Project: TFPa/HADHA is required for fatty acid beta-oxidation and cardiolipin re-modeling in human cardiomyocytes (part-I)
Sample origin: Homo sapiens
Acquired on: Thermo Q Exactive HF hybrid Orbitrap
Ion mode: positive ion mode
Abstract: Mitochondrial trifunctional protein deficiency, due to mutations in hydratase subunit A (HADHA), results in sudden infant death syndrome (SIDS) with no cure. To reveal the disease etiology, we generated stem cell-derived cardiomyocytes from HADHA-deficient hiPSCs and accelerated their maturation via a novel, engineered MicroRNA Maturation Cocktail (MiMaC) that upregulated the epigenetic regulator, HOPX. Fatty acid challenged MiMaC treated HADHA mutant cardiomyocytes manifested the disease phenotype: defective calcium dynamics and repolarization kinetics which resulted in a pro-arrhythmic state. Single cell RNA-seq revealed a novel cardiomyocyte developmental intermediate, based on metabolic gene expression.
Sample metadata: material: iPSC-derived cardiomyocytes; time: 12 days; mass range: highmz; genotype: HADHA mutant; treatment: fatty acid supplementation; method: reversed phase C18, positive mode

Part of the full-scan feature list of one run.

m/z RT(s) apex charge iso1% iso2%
1573.629 367 5.4e4 1 127 -
1504.131 367 4.8e4 1 118 -
1490.116 367 4.8e5 1 93 -
1482.134 367 5.9e4 1 91 -
1684.115 367 5.0e4 - - -
1583.643 367 3.8e4 1 139 -
1574.147 367 4.1e5 1 87 -
1560.094 367 3.0e5 1 107 84
1512.096 367 2.6e5 1 102 -
1596.131 367 1.7e5 1 99 -
1454.123 367 1.1e5 1 50 -
1534.082 367 9.2e4 1 91 -
1598.614 367 7.6e4 - - -
1959.920 367 7.6e4 - - -
1984.421 367 7.6e4 - - -
1256.001 367 6.5e4 1 71 -
1209.731 367 6.4e4 1 75 -
1952.913 367 6.2e4 - - -
1968.422 367 5.9e4 - - -
1586.616 367 5.6e4 - - -
1993.431 367 5.4e4 - - -
1945.425 367 4.8e4 - - -
1659.221 367 4.7e4 - - -
1560.608 367 4.5e4 1 98 -
1568.619 367 4.4e4 - - -
1558.623 367 4.3e4 - - -
1940.402 367 4.0e4 1 86 -
1620.634 367 3.9e4 - - -
1646.641 367 3.9e4 - - -
1539.619 367 3.7e4 - - -
1582.074 368 1.2e5 1 101 -
1662.163 368 5.3e4 - - -
1448.104 368 5.1e4 - - -
1559.631 368 4.4e4 - - -
1994.402 368 3.8e4 - - -
1462.082 369 3.3e5 1 81 39
1205.040 369 2.9e5 1 83 33
1520.100 369 2.7e5 1 99 -
1484.063 369 1.3e5 1 86 43
1579.126 369 1.3e5 - - -
1586.106 369 1.2e5 1 111 -
1553.106 369 9.0e4 - - -
1506.041 369 8.7e4 1 99 48
1634.093 369 4.3e4 - - -
1543.076 369 5.2e4 - - -
1638.252 369 7.7e4 - - -
1553.203 369 6.4e4 1 96 -
1618.103 369 4.9e4 1 134 -
1970.892 369 4.6e4 - - -
1282.018 369 4.3e4 1 73 -
1578.127 370 1.5e5 - - -
1377.150 370 1.2e5 1 46 -
1644.139 370 6.3e4 - - -
1608.084 370 5.9e4 1 135 -
1593.198 370 2.5e5 - - -
1510.071 370 1.7e5 1 92 -
1402.158 370 1.3e5 1 92 -
1623.183 370 9.5e4 1 81 54
1605.148 370 7.3e4 - - -
1399.193 370 6.3e4 1 74 -
1959.902 370 5.9e4 - - -
1973.890 370 4.9e4 - - -
1974.396 370 4.8e4 - - -
1621.144 370 4.7e4 - - -
1303.821 370 4.3e4 1 89 -
1556.937 370 4.1e4 1 86 -
1582.638 370 4.1e4 - - -
1986.403 370 3.8e4 - - -
1565.647 370 3.8e4 - - -
1488.098 370 4.1e5 1 93 -
1557.162 370 3.2e5 - - -
1496.103 370 1.4e5 1 89 -
1375.820 370 1.2e5 3 128 -
1344.163 370 1.2e5 1 92 40
1601.204 370 1.1e5 - - -
1281.840 370 7.9e4 1 74 -
1479.133 370 5.3e4 - - -
1257.070 370 5.1e4 1 91 -
1428.181 370 4.6e4 - - -
1566.630 370 4.5e4 - - -
1562.627 370 4.2e4 - - -
1410.161 370 3.9e4 1 102 -
1568.095 371 1.0e5 - - -
1960.402 371 5.7e4 - - -
1579.636 371 4.5e4 - - -
1571.630 371 4.3e4 - - -
1554.123 371 1.4e5 1 93 -
1474.120 371 4.1e5 1 99 45
1582.178 371 2.2e5 1 94 -
1334.088 371 1.3e5 1 90 43
1613.148 371 1.1e5 - - -
1636.239 371 1.0e5 1 95 -
1319.857 371 9.4e4 1 88 42
1376.827 371 8.1e4 1 60 -
1953.429 371 7.3e4 - - -
1360.937 371 7.2e4 - - -
1565.233 371 6.9e4 - - -
1951.399 371 6.6e4 - - -
1878.902 371 6.1e4 - - -
1411.073 371 5.9e4 1 97 -
1948.919 371 5.7e4 - - -
1349.808 371 5.6e4 1 100 -
1552.588 371 5.0e4 - - -
1644.229 371 4.9e4 1 93 -
1342.095 371 4.7e4 1 84 -
1867.890 371 4.0e4 1 105 -
1590.159 372 4.1e5 1 94 -
1536.178 372 3.0e5 - - -
1576.202 372 1.9e5 - - -
1617.194 372 1.7e5 1 94 -
1557.233 372 1.5e5 1 105 -
1578.220 372 1.5e5 1 102 103
1599.175 372 1.4e5 1 72 -
1928.904 372 1.4e5 - - -
1312.112 372 1.2e5 1 77 45
1545.603 372 1.0e5 - - -
1541.604 372 9.9e4 - - -
1508.624 372 8.6e4 - - -
1946.409 372 7.6e4 - - -
1354.892 372 7.3e4 1 68 -
1293.839 372 7.2e4 1 72 -
1879.398 372 5.1e4 2 329 -
1449.093 372 5.0e4 1 88 -
1874.400 372 4.6e4 - - -
1873.411 372 4.0e4 2 190 -
1920.404 372 1.6e5 - - -
1553.066 372 6.7e4 - - -
1320.116 372 6.2e4 1 80 -
1869.405 372 6.0e4 2 120 -
1567.237 372 5.4e4 - - -
1328.874 372 4.4e4 - - -
1484.111 372 4.4e4 1 98 -
1867.399 372 4.1e4 - - -
1462.123 373 1.7e5 1 99 51
1480.136 373 8.5e4 1 74 -
1866.907 373 5.2e4 - - -
1518.616 373 3.5e5 1 95 38
1522.618 373 3.3e5 1 68 24
1544.102 373 2.8e5 1 133 -
1514.614 373 2.4e5 1 86 38
1529.607 373 2.1e5 1 95 70
1616.188 373 1.9e5 - - -
1533.609 373 1.5e5 1 97 92
1525.611 373 1.5e5 1 117 -
1507.625 373 1.3e5 - - -
1492.352 373 1.2e5 1 96 -
1511.626 373 1.2e5 2 218 -
1500.357 373 1.1e5 - - -
1546.233 373 1.1e5 1 47 -
1947.413 373 9.4e4 - - -
1875.902 373 8.9e4 2 198 -
1554.249 373 7.0e4 1 57 -
1872.899 373 6.5e4 1 118 -
1491.135 373 5.4e4 - - -
1971.389 373 4.9e4 - - -
1421.055 373 4.4e4 1 95 -
1917.900 374 2.4e5 1 87 65
1917.400 374 2.3e5 1 81 75
1608.193 374 2.0e5 1 84 -
1926.410 374 1.5e5 1 95 101
1930.411 374 1.5e5 1 86 -
1929.910 374 1.5e5 1 106 -
1921.406 374 1.4e5 2 143 -
1955.417 374 8.1e4 - - -
1551.605 374 7.8e4 - - -
1577.255 374 7.5e4 - - -
1503.620 374 6.6e4 1 98 -
1548.609 374 6.5e4 - - -
1614.237 374 5.4e4 - - -
1926.895 374 1.4e5 - - -
1933.414 374 1.3e5 1 97 91
1542.611 374 1.1e5 1 94 -
1938.413 374 1.0e5 - - -
1579.246 374 6.8e4 - - -
1562.605 374 4.6e4 - - -
1585.264 375 8.0e4 - - -
1570.179 375 2.2e5 - - -
1929.409 375 1.3e5 - - -
1931.906 375 1.2e5 1 109 -
1947.914 375 1.1e5 1 89 106
1550.615 375 8.4e4 - - -
1956.415 375 7.6e4 1 79 93
1948.408 375 7.0e4 2 137 -
1943.905 375 6.9e4 2 139 -
1600.240 375 5.0e4 1 83 -
1552.170 375 4.0e5 - - -
1576.167 375 3.1e5 1 100 34
1562.094 375 2.0e5 1 86 -
1925.913 375 1.9e5 1 66 82
1558.078 375 1.8e5 1 103 -
1620.235 375 1.7e5 1 111 62
1938.920 375 1.4e5 1 73 73
1932.406 375 1.2e5 - - -
1939.408 375 1.1e5 - - -
1566.090 375 1.1e5 1 99 -
1941.407 375 1.0e5 1 113 -
1546.615 375 9.4e4 1 98 -
1556.635 375 8.8e4 1 89 71
1553.616 375 8.2e4 1 61 81
1955.919 375 7.8e4 1 94 85
